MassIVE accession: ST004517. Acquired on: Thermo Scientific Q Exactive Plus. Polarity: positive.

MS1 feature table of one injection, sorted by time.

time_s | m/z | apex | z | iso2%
379 | 451.2148 | 4.6e5 | - | -
380 | 347.1852 | 4.4e5 | - | -
381 | 305.1020 | 5.0e5 | 1 | -
382 | 449.1077 | 1.8e6 | 1 | -
382 | 268.1391 | 3.9e5 | - | -
383 | 627.1553 | 4.1e5 | 1 | -
385 | 380.1815 | 5.8e5 | 1 | -
386 | 234.1469 | 2.5e6 | 2 | -
386 | 467.2860 | 6.3e5 | 1 | -
386 | 279.1702 | 6.0e5 | 1 | -
386 | 536.3273 | 8.1e5 | 1 | 5
387 | 402.2695 | 2.8e6 | 1 | 3
387 | 359.2287 | 9.7e5 | 1 | -
387 | 385.2430 | 4.4e5 | 1 | -
388 | 358.2434 | 7.1e5 | 1 | -
389 | 355.1961 | 1.6e6 | 1 | -
389 | 481.2615 | 1.3e6 | 1 | -
389 | 400.2539 | 1.0e6 | 1 | -
389 | 386.2018 | 9.7e5 | 1 | -
389 | 232.1180 | 7.6e5 | 1 | -
389 | 312.2015 | 7.0e5 | 1 | -
389 | 328.2329 | 6.2e5 | 1 | -
389 | 455.2483 | 5.9e5 | 1 | -
391 | 241.1070 | 2.5e6 | 1 | -
391 | 117.0698 | 1.9e6 | 1 | 5
391 | 195.1015 | 1.5e6 | 1 | -
391 | 223.0965 | 1.0e6 | 1 | -
391 | 472.2188 | 7.0e5 | 1 | -
391 | 177.0910 | 6.4e5 | - | -
391 | 258.1337 | 6.1e5 | 1 | -
391 | 131.0855 | 5.8e5 | 1 | -
391 | 263.0890 | 5.0e5 | 1 | -
391 | 163.0753 | 4.3e5 | - | -
392 | 449.1075 | 2.2e6 | 1 | 5
392 | 191.1066 | 7.9e5 | 1 | -
392 | 88.0757 | 2.7e6 | - | -
392 | 272.1855 | 1.1e6 | 1 | -
392 | 100.0756 | 1.0e6 | - | -
392 | 249.1097 | 7.2e5 | 1 | -
393 | 332.2178 | 4.3e5 | 1 | -
395 | 342.2122 | 8.8e5 | 1 | -
395 | 305.1608 | 5.0e5 | - | -
395 | 302.2074 | 7.3e5 | 1 | -
396 | 518.3166 | 2.2e6 | 1 | -
396 | 504.2645 | 1.5e6 | 1 | 4
396 | 532.2959 | 4.6e5 | 1 | -
397 | 473.2589 | 1.6e6 | 1 | 4
400 | 676.3167 | 1.6e6 | 1 | 8
400 | 346.2335 | 5.1e5 | 1 | -
400 | 360.2127 | 4.5e5 | - | -
401 | 329.1745 | 1.5e6 | 1 | -
401 | 365.1956 | 1.5e6 | 1 | -
401 | 285.1847 | 1.1e6 | 1 | -
401 | 580.3534 | 7.1e5 | 1 | 8
402 | 279.1702 | 1.2e6 | 1 | -
402 | 313.1181 | 9.0e5 | 1 | -
402 | 359.2286 | 4.6e5 | 1 | -
403 | 225.1121 | 4.0e5 | - | -
404 | 595.1649 | 7.1e5 | 1 | 8
404 | 266.6379 | 7.0e5 | 2 | -
404 | 332.2176 | 5.0e5 | 1 | -
405 | 548.3630 | 2.9e6 | 1 | 6
405 | 446.2955 | 1.8e6 | 1 | 4
405 | 525.2873 | 6.3e5 | 1 | -
406 | 252.0865 | 1.3e6 | 1 | -
406 | 499.2741 | 4.8e5 | 1 | -
409 | 402.2693 | 6.6e5 | 1 | -
410 | 339.1913 | 2.5e6 | 1 | -
410 | 302.2073 | 7.3e5 | 1 | -
410 | 211.1328 | 6.8e5 | 1 | -
410 | 342.2120 | 4.0e5 | 1 | -
411 | 372.2589 | 8.3e5 | 1 | -
412 | 399.2222 | 1.4e6 | 1 | -
412 | 430.2280 | 1.1e6 | 1 | -
412 | 444.2798 | 1.1e6 | 1 | -
413 | 562.3426 | 2.1e6 | 1 | -
413 | 517.2846 | 1.6e6 | 1 | 5
413 | 323.1599 | 6.2e5 | 1 | -
413 | 539.2663 | 5.5e5 | 1 | -
413 | 248.1029 | 4.5e5 | - | -
413 | 548.2903 | 1.6e6 | 1 | 5
415 | 433.2415 | 5.2e5 | 2 | -
415 | 281.1956 | 5.2e5 | 1 | -
415 | 624.3794 | 7.6e5 | 1 | 6
415 | 312.2013 | 5.2e5 | 1 | -
416 | 632.3267 | 1.1e6 | 1 | -
416 | 312.1650 | 1.1e6 | 1 | -
416 | 360.2124 | 4.9e5 | 1 | -
417 | 229.6196 | 1.4e6 | 2 | -
417 | 84.0809 | 1.1e6 | - | -
417 | 386.2380 | 9.4e5 | 1 | -
417 | 344.2541 | 6.6e5 | 1 | -
417 | 185.0957 | 6.2e5 | 2 | -
417 | 458.2316 | 6.0e5 | 1 | -
418 | 100.0756 | 1.1e6 | - | -
418 | 488.2704 | 5.6e5 | 1 | -
418 | 87.0804 | 4.6e5 | - | -
419 | 118.0861 | 2.6e6 | - | -
419 | 356.2276 | 4.7e5 | - | -
419 | 500.2846 | 2.3e6 | 1 | 5
